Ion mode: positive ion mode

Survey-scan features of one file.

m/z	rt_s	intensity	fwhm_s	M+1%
130.971	303	4.9e1	19	-
577.164	305	2.9e2	4	26
578.162	305	1.2e2	4	-
141.964	305	4.2e1	11	-
625.185	306	1.7e2	4	42
741.213	307	1.6e2	3	33
801.233	309	8.7e1	4	44
771.228	309	2.1e2	5	38
113.967	311	5.3e1	23	-
353.094	314	2.2e2	7	18
186.959	315	4.0e1	4	-
859.205	315	3.1e2	3	40
1038.201	317	7.4e1	3	88
493.132	318	3.3e3	4	30
985.276	318	5.2e2	3	53
829.207	318	3.9e1	4	-
492.136	318	7.2e1	5	-
463.133	319	1.7e2	3	-
464.131	319	4.6e1	2	-
214.186	320	5.5e1	4	-
128.955	321	4.2e1	15	-
831.239	330	2.1e2	5	-
493.140	330	2.8e2	4	29
745.214	330	5.2e1	5	-
128.955	331	4.9e1	9	-
719.234	331	4.0e2	4	35
515.161	331	1.3e2	4	26
689.219	332	4.1e2	4	37
719.228	332	3.7e2	5	39
186.963	334	4.2e1	37	-
801.235	340	1.4e2	5	44
689.218	342	4.1e2	4	38
130.969	345	5.5e1	8	-
130.971	346	5.1e1	10	-
411.046	347	1.6e2	4	-
141.962	348	4.3e1	10	-
579.146	348	6.3e1	3	29
557.173	350	1.5e2	5	33
113.967	351	6.0e1	34	-
186.962	356	4.1e1	4	-
130.971	359	5.9e1	20	-
699.202	362	7.7e1	5	39
186.961	365	4.1e1	18	-
689.218	367	7.9e1	5	-
128.955	370	5.3e1	36	-
141.961	371	4.2e1	3	-
557.177	374	5.3e1	4	-
689.229	376	4.1e1	3	-
430.143	378	4.2e1	3	-
128.952	381	4.5e1	4	-
761.239	383	8.4e2	5	41
557.173	383	3.7e2	5	36
778.230	383	4.3e1	3	-
796.280	384	1.9e2	4	-
801.237	384	8.9e1	5	39
873.186	384	7.2e1	4	-
113.967	388	6.7e1	54	-
186.960	390	4.1e1	7	-
141.962	392	4.8e1	32	-
130.970	392	6.2e1	25	-
130.970	405	6.0e1	24	11
186.962	411	5.1e1	21	-
113.968	415	6.2e1	14	-
113.966	420	6.0e1	18	-
186.966	421	4.1e1	7	-
130.973	422	6.4e1	8	-
331.087	423	2.2e2	6	-
332.095	424	4.8e1	5	-
186.962	424	5.3e1	8	11
527.161	425	1.1e2	7	-
293.215	428	1.7e2	5	-
364.141	428	1.1e2	6	-
711.388	428	6.1e1	4	48
275.204	428	2.8e2	6	-
710.375	428	1.0e2	3	47
351.222	428	8.8e1	6	39
275.206	429	2.6e2	6	-
351.219	429	8.1e1	6	-
383.155	429	5.2e1	6	25
195.140	429	7.1e1	6	19
128.955	435	5.5e1	47	-
141.960	436	4.6e1	10	-
527.165	436	8.0e1	4	-
113.967	439	6.1e1	44	-
130.969	444	6.2e1	27	-
158.965	447	1.4e2	180	-
141.963	447	5.0e1	7	-
295.232	453	1.8e2	7	-
714.413	453	9.8e1	5	-
366.154	453	5.1e1	5	-
277.223	454	1.2e2	6	18
353.236	454	9.3e1	4	-
266.068	454	7.3e1	5	-
307.092	454	7.0e1	7	-
195.143	454	1.1e2	7	-
141.964	456	4.2e1	13	-
599.339	459	4.3e1	4	-
238.071	459	9.2e1	3	-
598.325	459	8.4e1	4	-
269.093	459	6.7e1	5	-
179.145	460	2.2e2	6	-
161.137	460	1.6e2	5	20
482.241	460	1.0e2	5	42
279.094	461	8.1e1	8	-
271.093	461	4.7e1	6	-
238.071	464	4.9e1	5	-
130.971	467	6.7e1	19	-
186.960	468	4.7e1	5	-
128.956	470	5.4e1	41	-
141.964	470	5.4e1	3	-
567.326	473	6.6e1	9	-
550.314	473	4.6e1	4	-
549.319	474	1.3e2	8	-
638.250	474	4.5e1	8	-
301.259	475	4.4e1	8	-
158.964	480	1.3e2	13	-
113.966	480	5.4e1	9	-
186.961	481	4.8e1	6	-
549.317	482	7.4e1	3	-
112.018	486	4.0e1	39	-
130.970	487	6.3e1	56	-
141.962	490	4.6e1	27	-
158.965	497	1.4e2	63	-
113.967	501	6.3e1	15	-
113.968	506	4.9e1	10	-
141.960	508	4.4e1	4	-
186.960	508	4.8e1	4	-
141.965	511	4.3e1	4	-
113.964	513	5.5e1	5	-
186.965	515	4.9e1	11	-
113.969	520	4.4e1	5	-
186.960	524	4.6e1	6	-
130.969	526	5.7e1	10	-
141.960	527	4.5e1	4	-
186.963	530	5.4e1	9	-
141.964	530	5.3e1	32	-
128.954	534	4.7e1	9	-
113.967	535	5.9e1	38	-
130.970	538	4.8e1	18	-
432.252	539	8.1e1	6	-
121.067	540	3.9e1	5	-
387.187	540	3.4e2	14	29
418.230	540	9.6e1	20	-
432.243	542	1.0e2	15	-
409.169	542	6.2e1	6	-
105.073	542	5.3e1	9	-
186.960	542	4.9e1	6	-
432.248	555	6.9e1	7	-
128.955	555	4.9e1	38	-
388.195	556	4.9e1	4	-
130.971	558	6.0e1	17	-
113.967	558	5.7e1	85	-
141.961	559	4.3e1	9	-
158.965	560	1.1e2	23	-
186.960	562	4.6e1	5	-
141.965	568	4.9e1	6	-
130.969	570	5.4e1	8	-
186.959	574	4.2e1	7	-
186.963	578	5.3e1	18	-
130.967	579	4.2e1	4	-
128.954	583	4.2e1	17	-
158.965	585	1.1e2	73	-
130.971	590	4.9e1	12	-
141.966	597	4.8e1	5	-
186.959	597	4.7e1	6	-
112.016	597	5.2e1	5	-
128.954	601	3.9e1	28	-
130.971	603	4.2e1	8	-
130.970	608	4.6e1	29	-
141.961	612	4.5e1	18	-
353.279	614	5.8e1	8	-
186.962	615	4.2e1	13	-
476.287	618	5.0e1	4	-
518.330	620	2.2e2	7	-
519.339	621	6.5e1	13	-
353.279	627	9.5e1	7	-
353.274	628	9.4e1	6	-
476.286	632	8.8e1	13	29
518.330	635	2.6e2	14	28
519.339	640	6.1e1	4	-
141.963	648	4.9e1	19	-
277.220	648	8.8e1	7	-
113.967	650	5.2e1	67	-
277.224	650	7.7e1	15	-
333.250	657	1.1e2	4	-
158.968	657	8.1e1	7	-
141.961	659	3.9e1	5	-
158.965	664	7.6e1	47	-
277.226	665	5.6e1	5	-
478.300	665	1.2e2	12	30
579.295	668	4.9e1	7	-
141.967	668	5.2e1	6	-
141.963	671	4.6e1	21	-
353.273	673	4.4e1	10	-
333.249	677	1.1e2	23	-
487.252	677	7.4e1	15	-
335.264	679	8.1e1	3	-
469.235	679	4.0e1	7	-
478.300	680	2.6e2	10	28
520.347	683	5.8e2	11	30
158.968	687	7.5e1	5	-
353.277	688	8.7e1	10	-
335.267	689	6.6e1	8	-
579.289	689	5.8e1	4	-
335.271	691	5.1e1	5	-
521.350	696	7.7e1	12	-
141.965	697	5.5e1	21	-
279.239	699	5.5e1	4	-
335.264	702	6.3e1	10	-
401.299	715	5.9e1	6	-
440.368	715	4.3e1	13	-
484.393	715	4.1e1	5	-
158.964	716	5.5e1	6	-
357.270	716	5.0e1	6	-
366.324	716	4.1e1	6	-
335.279	717	8.4e1	15	-
379.314	717	4.3e1	14	-
158.967	721	5.5e1	5	-
496.348	724	1.9e2	11	-
401.298	726	4.4e1	5	28
497.358	727	4.4e1	13	-
158.965	727	4.9e1	8	-
522.366	728	5.7e1	8	34
158.969	731	4.1e1	4	-
401.297	732	4.1e1	5	-
335.284	732	4.8e1	5	-
158.963	735	4.2e1	4	-
139.990	736	4.3e1	3	-
158.967	738	5.0e1	20	-
139.993	739	4.1e1	3	-
113.968	742	4.4e1	40	-
522.367	745	7.0e1	9	-
158.965	757	4.0e1	27	-
111.523	758	4.4e1	44	-
110.021	760	3.9e1	27	-
139.992	760	5.3e1	15	-
184.990	767	4.5e1	12	-
139.992	776	5.8e1	9	-
184.990	779	4.3e1	3	-
337.280	783	4.1e1	5	-
158.968	785	3.9e1	10	-
337.285	785	5.3e1	8	-
143.964	788	5.2e1	15	-
184.988	791	4.6e1	11	-
141.975	791	4.8e1	6	-
139.992	796	6.7e1	12	-
465.272	799	6.4e1	5	33
447.258	799	4.8e1	13	-
143.965	800	4.3e1	5	-
311.266	801	1.7e2	9	-
465.272	804	6.0e1	5	-
312.271	805	4.3e1	15	-
143.964	806	4.8e1	4	-
184.991	808	5.4e1	10	-
465.271	813	5.3e1	11	-
111.523	813	5.1e1	70	-
143.962	814	4.2e1	5	-
184.989	815	4.7e1	9	-
143.965	817	5.2e1	5	-
143.963	829	5.7e1	15	-
184.991	830	6.1e1	18	-
139.992	837	7.7e1	49	-
140.999	838	4.6e1	27	-
184.990	839	6.9e1	25	-
143.965	842	5.4e1	3	-
243.891	843	4.3e1	6	-
143.963	847	5.2e1	10	-
141.989	847	3.9e1	4	-
447.260	851	9.7e1	41	-
465.269	852	1.1e2	29	-
243.892	859	5.1e1	10	-
465.264	863	7.6e1	6	-
313.278	864	5.1e1	5	-
141.000	866	3.9e1	8	-
184.989	871	6.6e1	11	-
184.986	872	5.7e1	3	-
313.280	874	5.2e1	5	-
243.894	877	5.4e1	6	13
313.278	878	4.0e1	8	-
638.319	879	4.1e1	4	-
245.891	885	3.9e1	4	-
243.894	886	6.7e1	7	-
465.272	889	6.7e1	3	-
465.268	892	5.9e1	11	-
182.965	897	4.3e1	9	-
284.917	897	4.3e1	7	-
186.984	901	4.7e1	10	-
284.918	901	4.4e1	5	-
115.970	902	4.6e1	4	-
140.998	904	7.5e1	15	-
143.965	905	8.9e1	4	-
245.887	906	4.8e1	8	-
144.987	906	4.6e1	11	-
113.018	907	8.7e1	41	-
284.918	908	4.7e1	4	-
182.972	909	6.4e1	6	-
101.510	909	3.9e1	32	-
111.018	910	7.8e2	60	-
139.991	910	1.8e2	48	-
112.520	910	8.9e1	48	-
115.967	910	5.6e1	26	-
186.984	910	5.3e1	9	-
143.964	911	1.0e2	30	-
141.985	911	9.9e1	21	-
111.523	911	1.4e2	49	-
243.890	911	1.0e2	34	-
140.998	911	8.3e1	5	-
100.510	912	2.0e2	45	-
245.886	912	4.6e1	16	-
112.018	913	4.1e2	54	-
145.959	913	4.7e1	22	-
144.985	914	5.6e1	17	-
223.995	914	4.7e1	6	-
141.982	914	9.4e1	4	-
100.014	916	6.0e1	33	-
184.990	916	1.1e2	58	-
140.997	918	7.8e1	14	-
223.997	918	4.6e1	6	-
141.986	919	9.1e1	24	-
145.959	921	4.2e1	7	-
284.919	922	4.4e1	9	-
243.889	922	9.2e1	17	-
182.967	922	6.0e1	13	-
223.991	925	4.8e1	9	-
186.983	926	5.1e1	8	-
186.987	929	5.0e1	8	-
144.988	930	4.7e1	5	-
223.996	930	4.4e1	4	-
145.960	930	3.9e1	12	-
140.997	933	5.9e1	13	-
245.888	934	4.1e1	10	-
223.996	937	4.7e1	4	-
550.540	938	3.9e1	6	-
144.985	939	5.6e1	14	-
606.609	939	4.5e1	8	-
284.917	940	3.9e1	16	-
338.349	940	1.8e2	11	-
406.335	941	8.7e1	10	31
384.359	941	6.4e1	3	25
594.603	941	4.4e1	7	-
540.553	941	4.2e1	18	-
564.561	942	5.3e1	4	-
566.571	942	4.1e1	5	-
841.540	943	4.7e1	5	60
552.558	943	4.6e1	18	-
758.499	943	4.4e1	3	-
592.595	945	4.5e1	9	-
243.893	947	6.9e1	13	-
395.231	947	5.1e1	7	-
580.584	947	4.7e1	4	-
592.590	948	4.9e1	9	-
140.998	948	4.2e1	14	-
144.989	948	5.7e1	10	-
576.560	949	4.1e1	15	-
338.349	949	7.1e1	8	-
184.991	949	6.6e1	5	-
578.566	950	4.5e1	4	-
590.576	950	4.0e1	5	-
578.575	951	5.1e1	14	-
111.522	952	5.9e1	16	-
243.889	952	4.8e1	4	-
606.603	953	4.3e1	10	-
538.540	954	4.4e1	10	52
552.552	954	5.2e1	10	45
604.583	954	4.1e1	5	-
564.557	955	4.6e1	9	-
184.991	955	5.5e1	3	-
554.576	955	4.3e1	5	-
284.301	957	8.8e1	5	26
580.581	957	4.1e1	3	-
594.595	957	4.6e1	4	-
620.623	958	3.9e1	6	-
568.593	958	4.2e1	5	-
608.623	959	4.2e1	5	-
580.590	960	4.8e1	17	55
310.316	961	4.1e2	5	24
338.345	963	6.2e1	8	-
582.597	964	4.3e1	12	-
580.583	964	4.2e1	4	-
143.962	965	4.5e1	16	-
618.598	965	3.9e1	15	-
552.561	966	4.1e1	5	-
578.562	966	4.1e1	6	-
568.582	966	4.0e1	8	-
594.603	967	4.2e1	10	-
622.624	967	4.2e1	5	-
184.992	967	5.1e1	13	-
592.587	968	4.9e1	27	-
566.572	968	4.4e1	12	-
146.988	968	4.8e1	6	-
336.334	970	1.1e2	4	-
608.619	971	4.4e1	8	-
604.588	971	4.3e1	6	-
594.597	975	4.3e1	7	-
538.539	977	4.6e1	15	-
146.984	977	3.9e1	16	-
606.601	978	4.4e1	10	-
580.583	979	4.4e1	21	-
634.625	980	4.8e1	4	-
622.626	980	4.2e1	17	-
